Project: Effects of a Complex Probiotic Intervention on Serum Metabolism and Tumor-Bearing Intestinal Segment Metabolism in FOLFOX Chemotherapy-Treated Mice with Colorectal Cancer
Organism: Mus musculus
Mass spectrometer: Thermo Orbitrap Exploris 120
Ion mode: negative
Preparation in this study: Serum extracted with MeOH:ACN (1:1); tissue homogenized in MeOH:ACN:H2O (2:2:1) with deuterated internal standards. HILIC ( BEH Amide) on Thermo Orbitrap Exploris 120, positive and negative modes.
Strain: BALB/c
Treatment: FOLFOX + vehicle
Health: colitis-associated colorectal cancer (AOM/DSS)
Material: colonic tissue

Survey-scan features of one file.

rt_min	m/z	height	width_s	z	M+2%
3.70	655.220	9.7e5	3	-	-
3.70	595.199	5.5e5	3	-	-
3.70	420.100	5.1e5	3	-	-
3.70	428.107	5.0e5	3	-	-
3.70	402.163	4.6e5	3	-	-
3.70	399.003	4.3e5	3	-	-
3.70	737.223	3.8e5	3	-	-
3.70	400.097	3.7e5	3	-	-
3.70	414.092	3.6e5	3	-	-
3.70	338.097	3.5e5	3	-	-
3.70	739.201	3.4e5	3	-	-
3.70	274.990	3.4e5	3	-	-
3.70	677.202	3.2e5	3	-	-
3.70	317.001	3.0e5	3	-	-
3.70	388.147	2.9e5	3	-	-
3.70	318.095	2.8e5	3	-	-
3.70	279.024	2.5e5	3	-	-
3.70	502.102	2.5e5	3	-	-
3.70	253.049	2.2e5	4	-	-
3.70	245.088	2.2e5	3	-	-
3.70	197.021	2.2e5	3	-	-
3.70	401.092	1.9e5	3	-	-
3.70	125.900	1.8e5	92	-	-
3.70	361.136	1.8e5	3	-	-
3.70	152.995	1.6e5	5	-	-
3.70	156.004	1.5e5	36	-	-
3.70	483.096	1.4e5	3	-	-
3.71	131.082	6.4e5	3	-	-
3.71	302.100	5.0e5	3	-	-
3.71	431.189	4.7e5	3	-	-
3.71	180.054	3.8e5	3	-	-
3.71	114.019	3.5e5	5	-	-
3.71	345.094	2.6e5	3	-	-
3.71	228.063	1.7e5	3	-	-
3.72	85.029	4.0e5	3	-	-
3.72	123.902	3.7e5	86	-	-
3.72	130.050	3.4e5	3	-	-
3.72	237.083	1.7e5	4	-	-
3.73	231.061	1.5e6	3	-	-
3.73	403.147	1.4e6	3	1	-
3.73	275.087	5.9e5	3	-	-
3.73	296.050	5.5e5	5	-	-
3.73	409.161	4.5e5	3	-	-
3.73	311.073	3.6e5	4	-	-
3.73	594.163	3.0e5	3	-	-
3.73	259.018	2.2e5	6	-	-
3.73	239.033	1.9e5	3	-	-
3.73	156.030	1.8e5	3	-	-
3.73	275.098	1.6e5	4	-	-
3.73	314.096	1.5e5	5	-	-
3.74	562.090	1.4e6	2	-	-
3.74	217.046	1.2e6	3	-	-
3.74	429.103	1.0e6	2	-	-
3.74	620.119	9.8e5	2	-	-
3.74	166.014	6.3e5	5	-	-
3.74	596.083	6.1e5	3	1	-
3.74	361.100	6.0e5	2	-	-
3.74	411.078	5.7e5	3	-	-
3.74	471.149	5.5e5	3	-	-
3.74	135.980	4.7e5	3	-	-
3.74	568.091	4.4e5	3	-	-
3.74	468.060	3.0e5	3	-	-
3.74	380.057	2.8e5	3	-	-
3.74	421.038	2.7e5	3	-	-
3.74	181.985	2.3e5	3	-	-
3.74	602.095	2.2e5	3	-	-
3.74	493.128	1.9e5	3	-	-
3.74	273.071	1.8e5	3	-	-
3.74	165.005	1.7e5	5	-	-
3.74	336.049	1.7e5	4	-	-
3.74	270.047	1.6e5	2	-	-
3.74	78.959	1.5e5	5	-	-
3.75	405.064	1.6e6	3	1	-
3.75	327.107	1.6e6	3	-	-
3.75	134.049	1.6e6	3	-	-
3.75	574.099	1.4e6	4	1	-
3.75	331.054	1.3e6	3	1	9
3.75	552.117	1.2e6	3	1	-
3.75	107.066	1.2e6	3	-	-
3.75	191.019	1.1e6	4	-	-
3.75	512.111	1.1e6	3	1	-
3.75	506.097	1.0e6	3	1	-
3.75	558.131	9.3e5	3	-	-
3.75	580.113	8.6e5	3	-	-
3.75	243.061	8.1e5	3	-	-
3.75	230.066	7.3e5	4	-	-
3.75	399.056	7.2e5	3	1	-
3.75	293.098	6.5e5	3	-	-
3.75	349.089	5.8e5	4	-	-
3.75	490.129	5.6e5	3	-	-
3.75	147.042	5.5e5	3	-	-
3.75	299.025	5.4e5	4	-	-
3.75	299.112	5.4e5	3	-	-
3.75	484.115	5.1e5	3	-	-
3.75	522.070	4.6e5	3	-	-
3.75	305.044	4.3e5	4	-	-
3.75	245.970	4.3e5	3	-	-
3.75	590.073	4.1e5	3	1	-
3.75	320.090	4.0e5	4	-	-
3.75	749.147	3.7e5	3	-	-
3.75	743.133	3.4e5	3	-	-
3.75	765.117	2.9e5	3	-	-
3.75	681.145	2.6e5	3	-	-
3.75	209.029	2.6e5	3	-	-
3.75	151.062	2.6e5	3	-	-
3.75	496.142	2.5e5	3	-	-
3.75	183.970	2.4e5	3	-	-
3.75	500.089	2.3e5	3	-	-
3.75	122.024	2.1e5	5	-	-
3.75	675.130	2.0e5	3	-	-
3.75	771.130	2.0e5	3	-	-
3.75	556.162	1.8e5	3	-	-
3.75	251.984	1.8e5	3	-	-
3.75	342.071	1.7e5	3	-	-
3.75	787.101	1.6e5	3	-	-
3.75	529.187	1.6e5	3	-	-
3.75	331.263	1.5e5	102	-	-
3.75	586.126	1.5e5	3	-	-
3.75	320.054	1.5e5	3	-	-
3.75	759.106	1.5e5	3	-	-
3.75	687.159	1.4e5	3	-	-
3.76	359.043	1.5e6	5	1	6
3.76	353.036	1.1e6	3	1	10
3.76	365.057	1.1e6	5	1	10
3.76	304.060	1.1e6	5	1	-
3.76	528.080	1.0e6	3	1	10
3.76	228.048	8.6e5	5	-	-
3.76	534.093	7.3e5	3	-	-
3.76	375.017	5.4e5	4	-	-
3.76	488.160	4.9e5	3	-	-
3.76	136.964	4.5e5	6	-	-
3.76	550.065	4.1e5	3	-	-
3.76	381.031	4.0e5	5	-	-
3.76	264.071	4.0e5	3	-	-
3.76	544.052	3.6e5	3	-	-
3.76	234.062	3.5e5	5	-	-
3.76	518.124	3.5e5	3	-	-
3.76	697.114	3.4e5	3	-	-
3.76	703.127	3.3e5	3	-	-
3.76	197.067	3.3e5	2	-	-
3.76	719.098	3.2e5	3	-	-
3.76	540.106	2.9e5	3	-	-
3.76	725.110	2.2e5	3	-	-
3.76	371.071	2.2e5	4	-	-
3.76	428.053	2.0e5	4	-	-
3.76	713.087	1.8e5	3	-	-
3.76	494.174	1.7e5	3	-	-
3.76	709.141	1.5e5	3	-	-
3.78	250.030	1.7e6	3	1	-
3.78	237.036	1.1e6	5	-	-
3.78	160.024	8.7e5	4	-	-
3.78	256.044	5.6e5	5	-	-
3.78	266.004	5.5e5	5	-	-
3.78	253.004	5.0e5	5	-	-
3.78	404.103	4.3e5	3	-	-
3.78	422.039	2.9e5	4	-	-
3.78	310.101	2.5e5	3	-	-
3.78	272.017	2.5e5	4	-	-
3.78	556.076	2.2e5	3	-	-
3.78	444.022	2.0e5	3	-	-
3.78	184.001	1.8e5	4	-	-
3.78	438.013	1.7e5	3	-	-
3.78	441.048	1.5e5	4	-	-
3.79	332.033	4.2e5	6	-	-
3.79	492.082	3.9e5	2	-	-
3.79	217.082	3.8e5	3	-	-
3.79	514.064	2.9e5	3	-	-
3.79	259.056	2.0e5	4	-	-
3.79	414.036	1.8e5	3	-	-
3.79	229.011	1.5e5	3	-	-
3.80	323.046	1.2e6	3	1	5
3.80	307.078	1.0e6	3	-	-
3.80	247.093	6.5e5	4	1	-
3.80	345.027	6.4e5	3	-	-
3.80	329.060	4.2e5	3	-	-
3.80	456.083	3.4e5	3	-	-
3.80	339.020	3.3e5	3	-	-
3.80	369.067	3.2e5	3	-	-
3.80	317.038	3.1e5	3	-	-
3.80	361.002	2.9e5	4	-	-
3.80	478.066	2.9e5	3	-	-
3.80	500.048	2.5e5	3	-	-
3.80	302.047	1.5e5	4	-	-
3.81	331.012	6.1e5	5	1	-
3.81	303.022	4.9e5	4	-	-
3.81	442.068	3.8e5	3	-	-
3.81	327.000	3.1e5	3	-	-
3.81	522.031	1.9e5	3	-	-
3.81	321.062	1.8e5	3	-	-
3.81	464.051	1.7e5	3	-	-
3.81	494.040	1.6e5	3	-	-
3.81	245.077	1.4e5	3	-	-
3.82	354.992	1.4e6	3	1	66
3.82	309.030	9.6e5	5	-	-
3.82	288.033	6.9e5	5	1	-
3.82	235.991	6.5e5	4	-	-
3.82	154.012	6.1e5	7	-	-
3.82	214.033	5.8e5	6	1	-
3.82	203.030	5.7e5	3	-	-
3.82	71.013	5.2e5	5	-	-
3.82	275.020	4.8e5	3	-	-
3.82	374.977	4.8e5	3	-	-
3.82	508.014	4.7e5	3	-	-
3.82	314.964	4.0e5	3	-	-
3.82	529.997	3.4e5	3	-	-
3.82	376.974	3.3e5	3	-	-
3.82	325.005	3.2e5	5	-	-
3.82	346.986	3.0e5	5	-	-
3.82	279.034	2.6e5	4	-	-
3.82	510.012	2.5e5	3	-	-
3.82	372.026	2.2e5	5	-	-
3.82	531.994	2.1e5	3	-	-
3.82	403.193	2.0e5	3	-	-
3.82	378.973	2.0e5	3	-	-
3.82	214.020	1.7e5	9	-	-
3.82	308.991	1.5e5	3	-	-
3.83	236.014	1.7e6	7	1	-
3.83	273.037	8.4e5	3	-	-
3.83	251.988	6.6e5	8	-	-
3.83	318.017	6.1e5	7	1	-
3.83	238.989	3.3e5	7	-	-
3.83	415.993	2.0e5	7	-	-
3.83	247.970	1.5e5	7	-	-
3.83	413.015	1.4e5	5	-	-
3.84	217.991	6.9e5	7	-	-
3.84	428.989	1.5e5	5	-	-
3.85	333.991	3.1e5	7	-	-
3.85	160.061	2.4e5	3	-	-
3.85	400.020	2.0e5	8	-	-
3.86	306.075	1.2e6	11	-	-
3.86	359.167	3.2e5	3	-	-
3.86	305.022	3.1e5	12	-	-
3.86	226.048	2.5e5	3	-	-
3.86	387.024	1.9e5	10	1	-
3.88	217.082	1.0e6	3	-	-
3.88	346.055	6.1e5	6	1	-
3.88	264.108	4.1e5	4	-	-
3.88	223.019	3.3e5	12	-	-
3.88	328.057	2.9e5	10	-	-
3.88	386.031	2.1e5	3	-	-
3.88	181.009	1.7e5	12	-	-
3.88	244.007	1.5e5	8	-	-
3.88	346.110	1.5e5	3	-	-
3.89	262.954	2.1e5	10	-	-
3.89	246.980	1.9e5	12	-	-
3.90	198.017	4.2e5	3	-	-
3.90	240.870	2.1e5	6	-	-
3.90	237.870	1.5e5	5	-	-
3.90	345.014	1.4e5	10	-	-
3.91	233.077	1.3e6	4	1	-
3.91	201.025	9.5e5	14	-	-
3.91	154.062	5.4e5	10	1	-
3.91	243.098	3.4e5	3	-	-
3.92	274.104	6.8e5	3	-	-
3.92	236.004	4.1e5	13	1	-
3.92	143.991	3.9e5	9	-	-
3.92	321.129	2.8e5	4	-	-
3.92	258.037	2.6e5	3	-	-
3.92	258.156	2.3e5	5	-	-
3.92	255.059	2.1e5	3	-	-
3.92	283.104	1.9e5	6	-	-
3.92	272.088	1.8e5	6	-	-
3.92	396.113	1.6e5	3	-	-
3.92	239.039	1.6e5	8	-	-
3.93	219.062	8.6e5	4	1	-
3.93	226.996	7.9e5	6	-	-
3.93	202.035	3.2e5	3	-	-
3.93	96.969	2.9e5	12	-	-
3.93	239.114	1.8e5	4	-	-
3.93	299.005	1.6e5	10	-	-
3.93	379.049	1.5e5	4	-	-
3.95	353.076	9.3e5	3	-	-
3.95	307.114	9.0e5	4	1	-
3.95	343.068	5.8e5	4	1	-
3.95	260.088	5.0e5	5	-	-
3.95	320.055	2.5e5	4	-	-
3.95	375.058	2.3e5	3	-	-
3.95	560.139	2.3e5	3	-	-
3.95	172.957	1.9e5	9	-	-
3.95	323.027	1.5e5	4	-	-
3.96	217.002	6.5e5	10	-	-
3.96	173.965	1.7e5	7	-	-
3.96	203.022	1.4e5	14	-	-
3.97	203.067	1.0e6	6	-	-
3.97	257.006	7.7e5	5	-	-
3.97	229.082	2.6e5	4	-	-
3.97	244.141	2.3e5	3	-	-
3.98	354.973	1.2e6	2	-	-
3.98	270.938	1.1e6	3	-	-
3.98	419.053	5.5e5	3	-	-
3.98	171.006	2.1e5	4	-	-
3.98	130.014	2.1e5	4	-	-
4.00	97.959	1.3e6	4	-	-
4.00	236.883	1.2e6	3	-	-
4.00	218.904	9.8e5	4	-	-
4.00	254.893	9.2e5	4	-	-
4.00	330.840	5.2e5	4	-	-
4.00	198.918	4.7e5	3	-	-
4.00	156.926	4.3e5	4	-	-
4.00	176.933	3.3e5	5	-	-
4.00	275.020	3.2e5	4	-	-
4.00	79.957	3.2e5	3	-	-
4.00	198.927	3.2e5	3	-	-
4.00	175.936	2.7e5	4	-	-
4.00	234.879	2.3e5	4	-	-
4.00	276.875	2.3e5	3	-	-
4.00	390.860	1.7e5	3	-	-
4.00	217.908	1.5e5	4	-	-
4.02	259.838	9.1e5	3	-	-
4.02	563.121	5.7e5	4	-	-
4.02	330.850	5.7e5	4	-	-
4.02	661.088	5.4e5	3	-	-
4.02	759.056	3.1e5	3	-	-
4.02	179.882	2.3e5	3	-	-
4.02	220.938	2.1e5	4	-	-
4.02	238.879	1.8e5	4	-	-
4.03	352.831	1.4e6	4	-	-
4.03	456.806	1.1e6	4	-	-
4.03	472.780	9.7e5	4	-	-
4.03	434.826	9.0e5	4	-	-
4.03	450.800	7.5e5	4	-	-
4.03	78.959	7.2e5	2	-	-
4.03	196.885	5.2e5	4	-	-
4.03	338.852	4.2e5	4	-	-
4.03	354.827	2.8e5	4	-	-
4.03	570.747	2.5e5	3	-	-
4.03	474.777	2.2e5	4	-	-
4.03	218.913	1.8e5	4	-	-
4.04	288.986	5.7e5	3	-	-
4.04	576.756	3.7e5	3	-	-
4.04	178.962	3.7e5	6	-	-
4.04	592.729	3.6e5	4	-	-
4.04	488.754	3.0e5	3	-	-
4.04	118.942	2.7e5	5	-	-
4.04	458.802	2.5e5	3	-	-
4.04	254.864	2.1e5	5	-	-
4.04	608.703	1.7e5	4	-	-
4.05	270.938	9.0e5	19	-	-
4.05	251.958	8.0e5	2	-	-
4.05	337.033	7.3e5	3	-	-
4.05	266.957	5.6e5	3	-	-
4.05	200.944	5.4e5	3	-	-
4.05	330.969	4.7e5	3	-	-
4.05	324.962	4.4e5	3	-	-
4.05	210.910	4.2e5	3	-	-
4.05	196.894	3.9e5	3	-	-
4.05	208.952	3.7e5	3	-	-
4.05	312.854	2.7e5	3	-	-
4.05	368.037	2.7e5	2	-	-
4.05	116.928	2.7e5	25	-	-
4.05	181.937	2.6e5	3	-	-
4.05	288.887	2.6e5	2	-	-
4.05	253.914	2.5e5	3	-	-
4.05	269.942	2.4e5	19	-	-
4.05	177.003	2.4e5	9	-	-
4.05	404.044	2.3e5	6	-	-
4.05	274.103	2.1e5	3	-	-
4.05	350.882	1.9e5	2	-	-
4.05	309.855	1.8e5	3	-	-
4.05	384.983	1.8e5	6	-	-
4.05	216.918	1.7e5	4	-	-
4.05	230.934	1.7e5	3	-	-
4.05	208.937	1.7e5	3	-	-
4.05	251.979	1.6e5	3	-	-
4.05	189.051	1.6e5	3	-	-
4.05	336.035	1.6e5	3	-	-
4.05	429.058	1.5e5	3	-	-
4.06	153.990	7.4e5	3	-	-
4.06	444.021	6.3e5	4	1	-
4.06	226.995	5.5e5	5	-	-
4.06	313.003	5.1e5	19	-	-
4.06	257.006	3.6e5	12	-	-
4.06	314.964	2.8e5	5	-	-
4.06	424.048	2.6e5	3	-	-
4.06	282.946	2.2e5	4	-	-
4.06	242.936	2.1e5	5	-	-
4.06	466.003	2.1e5	4	-	-
4.06	460.083	1.9e5	3	-	-
4.06	298.921	1.9e5	4	-	-
4.06	243.986	1.7e5	3	-	-
4.06	310.854	1.6e5	3	-	-
4.06	188.962	1.6e5	5	-	-
4.06	287.146	1.5e5	3	-	-
4.06	200.980	1.5e5	4	-	-
4.07	78.959	1.7e6	8	-	-
4.07	111.008	1.6e6	3	1	-
4.07	132.030	1.2e6	13	-	-
4.07	192.987	2.1e5	5	-	-
4.07	436.050	1.9e5	5	-	-
4.07	243.061	1.8e5	3	-	-
4.07	415.062	1.6e5	3	-	-
4.09	274.056	1.3e6	3	-	-
4.09	266.052	5.8e5	3	-	-
4.09	338.988	3.7e5	4	-	-
4.09	428.058	3.6e5	5	-	-
4.09	99.006	3.6e5	24	-	-
4.09	290.098	3.1e5	3	-	-
4.09	268.915	2.8e5	4	-	-
4.09	225.007	2.7e5	2	-	-
4.09	288.939	2.1e5	3	-	-
